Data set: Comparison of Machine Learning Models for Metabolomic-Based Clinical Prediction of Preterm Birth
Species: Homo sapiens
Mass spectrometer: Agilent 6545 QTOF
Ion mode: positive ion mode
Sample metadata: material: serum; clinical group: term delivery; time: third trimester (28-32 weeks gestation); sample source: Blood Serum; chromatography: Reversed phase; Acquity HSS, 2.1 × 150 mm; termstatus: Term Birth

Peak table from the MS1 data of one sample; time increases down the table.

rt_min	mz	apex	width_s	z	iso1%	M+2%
1.80	193.997	1.7e3	54	-	-	-
1.80	166.018	1.2e3	5	-	-	-
1.80	247.048	1.1e3	4	-	-	-
1.80	69.033	9.2e2	6	-	-	-
1.80	314.120	5.4e2	5	-	-	-
1.80	293.053	5.3e2	4	-	-	-
1.80	189.008	3.5e3	5	-	-	-
1.80	361.077	1.0e3	5	-	-	-
1.80	181.989	6.4e2	6	-	-	-
1.81	109.023	1.1e3	4	-	-	-
1.81	97.991	1.0e3	5	-	-	-
1.81	327.095	8.2e2	6	-	-	-
1.81	275.046	6.8e2	4	-	-	-
1.81	113.963	3.7e3	124	-	-	-
1.81	69.515	5.1e2	6	-	-	-
1.82	255.083	7.6e2	10	-	-	-
1.82	236.051	6.8e2	7	-	-	-
1.82	169.057	6.2e2	4	-	-	-
1.83	293.089	2.0e3	5	-	-	-
1.83	227.052	1.2e3	12	-	-	-
1.83	233.099	6.9e2	8	-	-	-
1.83	303.035	6.4e2	9	-	-	-
1.84	299.107	6.6e2	5	-	-	-
1.85	204.142	5.6e2	7	-	-	-
1.85	141.049	1.6e3	6	-	-	-
1.85	168.123	1.0e3	6	-	-	-
1.86	170.074	6.0e2	3	-	-	-
1.86	252.038	1.2e3	7	-	-	-
1.87	89.059	5.4e2	8	-	-	-
1.87	189.052	1.4e3	7	-	-	-
1.89	217.097	1.0e3	11	-	-	-
1.90	157.047	5.1e2	8	-	-	-
1.91	176.128	2.8e3	7	-	-	-
1.91	188.061	2.0e3	6	-	-	-
1.91	143.067	2.8e3	6	-	-	-
1.91	137.998	2.0e3	6	-	-	-
1.92	170.079	5.5e2	11	-	-	-
1.92	215.139	5.9e2	6	-	-	-
1.93	90.008	6.6e2	38	-	-	-
1.93	154.084	6.0e2	11	-	-	-
